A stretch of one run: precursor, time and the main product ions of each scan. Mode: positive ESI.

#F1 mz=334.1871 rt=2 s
strong (>30%): 97.039 100.988 169.082 171.110 317.084
medium (5-30%): 99.031 109.053 111.115 113.066 115.103 122.976 125.078 149.066 155.159 157.127 167.117 299.083 316.216

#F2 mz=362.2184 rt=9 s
strong (>30%): 345.163
medium (5-30%): 97.083 99.115 101.127 113.148 123.148 157.089 327.195 344.230 362.223
weak (<5%): 115.063 141.058 232.119 285.115 299.053 302.270 304.267 326.034

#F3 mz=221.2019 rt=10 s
strong (>30%): 203.171
medium (5-30%): 119.119 125.034 133.130 137.124 147.084 161.179 163.125 165.176 175.164 179.166 193.102
weak (<5%): 145.121 149.127 151.175 159.174 204.148

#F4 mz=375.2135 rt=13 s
strong (>30%): 357.155 358.205
medium (5-30%): 205.003 213.129 271.123 277.047 287.244 291.034 315.202 317.207 319.054 329.278 331.175 332.284 339.278 340.246 347.181 366.079

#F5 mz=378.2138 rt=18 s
strong (>30%): 360.186 361.169 378.216
medium (5-30%): 99.122 111.052 113.094 115.152 123.022 141.036 157.000 171.126 248.242 290.267 293.037 315.101 333.916 342.403 343.303

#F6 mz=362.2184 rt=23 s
strong (>30%): 345.126
medium (5-30%): 97.125 99.127 101.083 113.091 157.081 299.114 303.083 317.289 318.083 319.199 327.099 344.229
weak (<5%): 123.102 141.036 181.149 302.124 304.112

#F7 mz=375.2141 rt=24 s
strong (>30%): 315.186 357.176 358.243
medium (5-30%): 189.045 197.145 235.245 287.264 293.072 301.223 303.302 313.038 317.061 319.176 329.143 331.174 333.158 340.254 343.184

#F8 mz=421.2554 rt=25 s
strong (>30%): 361.222 403.259
medium (5-30%): 237.217 307.206 333.336 336.041 347.283 359.159 363.247 377.095 385.288 391.107 404.235
weak (<5%): 173.212 280.999 293.241 295.167 322.998

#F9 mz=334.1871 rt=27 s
strong (>30%): 97.052 115.138 171.077 316.159 317.158 334.184
medium (5-30%): 99.030 101.019 109.088 113.093 123.124 127.084 157.099 167.147 169.131 257.174 271.159 299.166

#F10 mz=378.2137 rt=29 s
strong (>30%): 97.065 98.001 99.044 115.075 119.123 141.092 142.099 172.153 193.990 275.152 351.300 354.919 360.115 360.262 371.971

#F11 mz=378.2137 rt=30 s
strong (>30%): 360.180 361.151 378.210
medium (5-30%): 97.133 99.122 101.084 113.146 115.137 123.017 141.123 157.147 247.931 264.205 293.195 315.148 318.295 320.270 343.043

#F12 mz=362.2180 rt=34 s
strong (>30%): 345.187
medium (5-30%): 97.043 99.037 101.047 113.099 115.140 157.163 215.065 285.225 299.266 302.894 327.201 344.164
weak (<5%): 123.138 141.029 277.058 311.163 319.048

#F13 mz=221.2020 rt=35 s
strong (>30%): 203.145
medium (5-30%): 125.169 147.184 161.097 163.159 165.144 175.084 177.123 179.167 193.211 204.216
weak (<5%): 85.062 113.123 121.115 137.082 149.156 153.090 162.129

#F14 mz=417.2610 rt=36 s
strong (>30%): 399.129 400.151 400.935
medium (5-30%): 211.167 255.158 270.919 287.151 297.155 329.218 335.129 343.302 357.153 359.113 361.157 371.275 372.912 381.066 382.209

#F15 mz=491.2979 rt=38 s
strong (>30%): 403.293 431.276 473.279
medium (5-30%): 311.303 343.145 387.332 401.168 417.112 429.337 432.232 433.179 440.289 445.535 447.277 448.231 449.390 456.313 474.333

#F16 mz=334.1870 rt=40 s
strong (>30%): 97.072 101.101 169.076 316.242 317.181
medium (5-30%): 99.132 109.127 111.046 113.065 115.040 123.129 141.014 149.136 155.170 157.123 167.179 171.122 299.185

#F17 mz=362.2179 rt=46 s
strong (>30%): 345.155
medium (5-30%): 97.120 99.030 113.121 157.152 302.098 327.207 344.235
weak (<5%): 109.135 111.137 123.163 169.186 199.244 223.013 232.139 299.112 303.010 319.144

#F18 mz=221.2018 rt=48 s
strong (>30%): 203.187
medium (5-30%): 123.016 149.135 175.161 179.211 193.093 204.223
weak (<5%): 111.110 113.052 135.152 139.091 151.115 159.024 165.202 189.148 201.944

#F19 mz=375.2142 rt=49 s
strong (>30%): 357.094 358.153
medium (5-30%): 169.131 263.017 264.754 271.133 276.948 287.150 303.199 311.202 313.223 315.109 317.178 318.997 329.327 331.061 339.180 340.258

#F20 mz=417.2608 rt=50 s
strong (>30%): 357.190 399.166 400.201 400.833
medium (5-30%): 197.110 211.158 224.972 257.000 297.184 319.111 329.312 343.167 359.192 361.070 371.312 373.021 381.096 387.117

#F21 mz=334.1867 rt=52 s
strong (>30%): 101.110 316.215 317.194
medium (5-30%): 99.110 109.143 111.058 113.063 115.121 123.089 141.082 149.102 157.091 167.138 169.153 171.053 204.165 257.218 299.171

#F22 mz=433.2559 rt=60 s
strong (>30%): 359.241 373.096 375.240 415.230 416.174
medium (5-30%): 127.061 209.189 265.297 275.136 289.234 313.374 321.019 322.988 345.048 371.253 389.119 397.170 398.103

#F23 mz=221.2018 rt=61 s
strong (>30%): 203.197
medium (5-30%): 113.050 121.130 125.117 137.095 149.119 161.134 163.160 175.181 179.227 193.191 204.076
weak (<5%): 95.011 109.093 123.103 135.041 151.082 173.097

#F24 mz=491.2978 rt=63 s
strong (>30%): 433.261 446.972 472.734 473.347 474.312
medium (5-30%): 255.279 305.047 361.383 371.217 377.136 393.196 403.265 407.038 414.740 417.208 431.074 432.219 455.288

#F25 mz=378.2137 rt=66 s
strong (>30%): 97.092 99.030 111.139 113.147 115.147 141.127 157.107 248.141 318.105 343.207 360.124 361.128
medium (5-30%): 109.133 123.041 301.159 314.085 319.109 320.246

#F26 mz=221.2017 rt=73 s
strong (>30%): 203.123
medium (5-30%): 125.102 147.142 161.168 163.191 165.135 175.173 179.100 193.207
weak (<5%): 109.110 111.139 139.083 159.121 162.048 204.066

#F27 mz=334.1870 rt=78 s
strong (>30%): 97.030 101.093 171.017 317.117
medium (5-30%): 99.121 109.053 111.121 113.019 115.099 123.093 131.077 141.081 149.130 157.093 167.054 169.105 299.147 316.175

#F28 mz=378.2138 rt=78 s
strong (>30%): 97.065 99.044 101.060 113.060 115.076 123.081 142.100 157.086 217.962 285.160 291.184 345.926 351.932

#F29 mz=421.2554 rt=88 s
strong (>30%): 361.216 363.195 403.255
medium (5-30%): 277.246 283.197 291.217 303.202 307.137 323.095 333.190 347.113 359.269 375.191 377.023 379.238 385.213 391.351 404.290

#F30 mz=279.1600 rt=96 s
strong (>30%): 205.095 261.165 279.156
medium (5-30%): 109.132 149.103 151.102 167.123 191.205 219.123 221.181 233.233 237.231 243.162
weak (<5%): 183.212 203.223 204.177 223.189 235.144

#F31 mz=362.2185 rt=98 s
strong (>30%): 345.166
medium (5-30%): 97.066 98.995 101.056 113.124 157.010 232.137 302.166 327.187 344.353
weak (<5%): 111.103 123.149 195.172 277.132 299.161 301.180 317.235 318.938

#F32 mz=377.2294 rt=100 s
strong (>30%): 317.069 359.261
medium (5-30%): 191.186 207.235 257.110 263.200 273.026 289.179 293.127 299.308 315.136 318.933 321.314 331.216 333.342 335.145 341.228 360.169

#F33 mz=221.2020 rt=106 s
strong (>30%): 203.107
medium (5-30%): 109.108 123.014 125.098 163.139 165.201 175.070 177.168 179.159 193.213
weak (<5%): 127.063 151.115 157.153 159.134 164.142 185.179 189.204 204.221

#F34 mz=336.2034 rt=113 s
strong (>30%): 318.210 319.134
medium (5-30%): 113.096 115.078 123.123 157.107 169.166 171.065 201.207 243.147 248.225 249.097 251.222 278.160 285.058 294.358 300.334 301.202

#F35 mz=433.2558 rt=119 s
strong (>30%): 321.034 373.100 375.200 415.160 416.251
medium (5-30%): 141.177 209.004 289.112 303.258 319.139 322.945 345.177 351.301 359.123 370.323 389.240 390.980 397.304

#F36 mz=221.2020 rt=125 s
strong (>30%): 175.216 203.127
medium (5-30%): 113.085 123.118 133.092 161.161 163.087 176.192 177.143 179.232 185.203 193.169 204.152
weak (<5%): 109.093 111.105 121.121 137.058 165.113

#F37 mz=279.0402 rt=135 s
strong (>30%): 183.011 197.019 201.030 215.038 246.995 261.010
medium (5-30%): 205.058 228.973 236.200 242.982
weak (<5%): 191.107 195.062 219.161 233.182 251.173 259.834 261.934

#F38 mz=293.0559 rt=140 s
strong (>30%): 197.020 215.012 261.003 274.999
medium (5-30%): 242.989

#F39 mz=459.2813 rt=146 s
strong (>30%): 133.062 177.085 221.114 265.127 309.160 353.193 371.231 415.232 441.293
medium (5-30%): 89.062 175.130 223.144 239.152 283.159 327.203 397.225
weak (<5%): 131.016 219.152

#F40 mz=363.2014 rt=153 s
strong (>30%): 193.092
medium (5-30%): 215.163 305.279 345.293
weak (<5%): 128.946 249.235 281.129 317.353 319.104 331.233 346.300

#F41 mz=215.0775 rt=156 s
strong (>30%): 119.058
medium (5-30%): 71.034 83.112 97.078 101.054 154.166 164.972 182.951 187.175 197.010
weak (<5%): 127.120 137.041 143.088 150.161 157.039

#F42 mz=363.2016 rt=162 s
strong (>30%): 215.077
medium (5-30%): 138.056 193.094 199.104 221.171 301.740 315.860 347.950
weak (<5%): 219.931 333.815

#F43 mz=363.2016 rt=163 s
strong (>30%): 193.093 215.079
medium (5-30%): 199.114 281.218 297.069 309.295 345.214
weak (<5%): 210.215 267.173 275.057 293.189 299.113 303.150 306.190 315.365 327.328 346.202

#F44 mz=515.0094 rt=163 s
strong (>30%): 104.993 186.996 269.000

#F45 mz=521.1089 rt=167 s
strong (>30%): 350.952 460.991 503.267 504.304
medium (5-30%): 439.067
weak (<5%): 269.031 349.351 357.134 407.166 433.362 459.732

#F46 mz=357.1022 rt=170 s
strong (>30%): 193.095
medium (5-30%): 123.042 128.954 137.057 181.084 183.066 197.080 209.080 215.077 269.114 273.244 274.909 283.115 299.038 335.937 336.329
weak (<5%): 90.118 234.917

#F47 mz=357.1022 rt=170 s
strong (>30%): 193.116
medium (5-30%): 187.068 197.065 209.158 211.196 225.089 269.078 275.072 283.126 297.067 299.061 325.185 339.158
weak (<5%): 137.035 215.154 223.123 227.128 340.337

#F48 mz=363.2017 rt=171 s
strong (>30%): 193.133 309.144 327.264 345.133
medium (5-30%): 163.127 247.139 266.981 275.160 281.257 285.268 291.206 297.100 303.204 305.172 317.289 319.137 331.093 346.248

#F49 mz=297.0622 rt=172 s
strong (>30%): 215.077 279.142
medium (5-30%): 179.102 180.985 209.047 223.141 237.212 239.101 250.974 261.219 280.150
weak (<5%): 133.149 137.080 219.216 222.151 225.169 265.174 269.246

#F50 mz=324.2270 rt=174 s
strong (>30%): 249.235
weak (<5%): 306.204 307.202

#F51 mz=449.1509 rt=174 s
strong (>30%): 337.025 393.088
medium (5-30%): 260.994
weak (<5%): 128.954 147.118 193.096

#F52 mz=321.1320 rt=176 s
strong (>30%): 302.244 303.174
medium (5-30%): 233.144 234.094 260.185 261.093 263.136 274.228 275.188 277.196 285.255 289.209 304.053
weak (<5%): 191.101 235.082 243.159 259.222 293.241

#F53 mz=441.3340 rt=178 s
strong (>30%): 441.340
medium (5-30%): 102.110 140.149 184.196 258.178 302.213 341.285
weak (<5%): 301.223 309.201 311.205 353.063 361.287 367.302 380.297 381.216 383.216 423.238 424.283

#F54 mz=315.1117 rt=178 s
strong (>30%): 255.114 283.109
medium (5-30%): 121.065 156.132 164.921 165.091 183.063 187.112 217.124 226.183 227.091 241.098 255.160 269.194 283.011 287.201 297.146 297.186

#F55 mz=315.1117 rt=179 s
strong (>30%): 255.207 283.115 297.191
medium (5-30%): 155.194 165.080 187.226 209.220 217.146 226.232 227.227 256.166 269.157 271.273 273.313 279.092 287.213 296.203 298.127

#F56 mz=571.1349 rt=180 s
strong (>30%): 297.023 319.047 553.342
medium (5-30%): 202.118 325.219 371.190 383.231 439.292 441.321 483.371 497.411 511.268 512.331 513.324 527.254 535.259 539.247 554.290

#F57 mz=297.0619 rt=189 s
strong (>30%): 279.202
medium (5-30%): 169.115 183.206 209.037 223.128 237.076 239.199 251.170 255.198 261.115 265.181 269.129 278.295
weak (<5%): 123.060 125.069 151.066 235.247 280.186

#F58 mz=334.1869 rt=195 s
strong (>30%): 101.119 171.128 316.223 317.142
medium (5-30%): 99.126 109.150 111.116 115.072 123.080 141.104 149.135 157.027 167.135 169.030 257.155 274.264 299.211 315.228

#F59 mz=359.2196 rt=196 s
strong (>30%): 341.256 342.253
medium (5-30%): 137.134 255.212 267.127 271.179 275.072 285.167 289.091 297.241 299.187 301.123 313.174 315.123 316.232 317.020 323.175 327.126

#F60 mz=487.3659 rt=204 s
strong (>30%): 185.220 302.263 303.226 386.283
medium (5-30%): 304.219 385.320 387.244 425.345
weak (<5%): 186.218 346.286 468.389

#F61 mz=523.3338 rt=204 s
strong (>30%): 485.359
medium (5-30%): 100.096 102.092 123.024 163.021 177.226 184.172 200.219 234.204 240.900 436.382 463.166 487.362

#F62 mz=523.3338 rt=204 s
strong (>30%): 485.396
medium (5-30%): 487.395 505.306
weak (<5%): 463.218 465.202 506.421

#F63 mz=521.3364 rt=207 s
strong (>30%): 485.360
medium (5-30%): 102.092 111.023 133.087 277.751 322.651 330.767 357.141 437.844 463.175 478.838 490.974
weak (<5%): 91.035

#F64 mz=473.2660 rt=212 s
strong (>30%): 413.168 425.415 455.293 467.373
medium (5-30%): 281.191 325.264 341.099 353.215 360.148 385.220 409.268 414.217 415.259 427.338 437.228 441.171 454.320 456.258

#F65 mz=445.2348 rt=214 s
strong (>30%): 428.255
medium (5-30%): 427.317
weak (<5%): 385.312 429.134

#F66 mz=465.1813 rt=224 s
strong (>30%): 387.179 409.146 433.150
weak (<5%): 331.147 377.095 387.843 408.334 433.792

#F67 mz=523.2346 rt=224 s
strong (>30%): 523.234
medium (5-30%): 463.209 465.157 505.285
weak (<5%): 279.123 307.183 335.182 349.431 393.260 405.316 435.258 443.321 449.280 479.123 487.302 504.369 506.341 514.835

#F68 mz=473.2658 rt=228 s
strong (>30%): 467.440
medium (5-30%): 413.136 414.158 425.465 455.295
weak (<5%): 315.261 341.128 409.219 415.307 419.687 427.260 431.270 437.466 441.323 454.538 456.286 462.217 468.137

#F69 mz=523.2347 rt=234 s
strong (>30%): 465.259
medium (5-30%): 409.378 435.335 463.162 478.752 487.462 491.433 505.404 506.373 514.231 514.971
weak (<5%): 237.221 323.213 335.327 393.261 433.247 449.359 464.176

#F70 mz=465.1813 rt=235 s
strong (>30%): 387.211 409.166 433.182
weak (<5%): 331.191 377.181 408.297

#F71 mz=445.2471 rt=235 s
strong (>30%): 428.136
medium (5-30%): 316.185 410.124 445.241
weak (<5%): 133.086 278.220 416.202

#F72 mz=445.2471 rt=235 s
strong (>30%): 427.242 428.218
medium (5-30%): 429.123
weak (<5%): 313.214

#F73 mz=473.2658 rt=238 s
strong (>30%): 467.500
medium (5-30%): 360.212 425.437 427.370 455.302
weak (<5%): 315.279 413.187 456.353 461.762

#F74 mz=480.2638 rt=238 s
strong (>30%): 369.183 407.105 424.129 463.166
medium (5-30%): 109.103 154.104 165.093 179.047 180.042 195.042 245.902 284.687 313.120 321.675 351.814 352.350 373.094 451.857

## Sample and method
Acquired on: LTQ Velos ETD
Method: lipidomics LC-MS/MS positive mode
Run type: pooled QC
Title: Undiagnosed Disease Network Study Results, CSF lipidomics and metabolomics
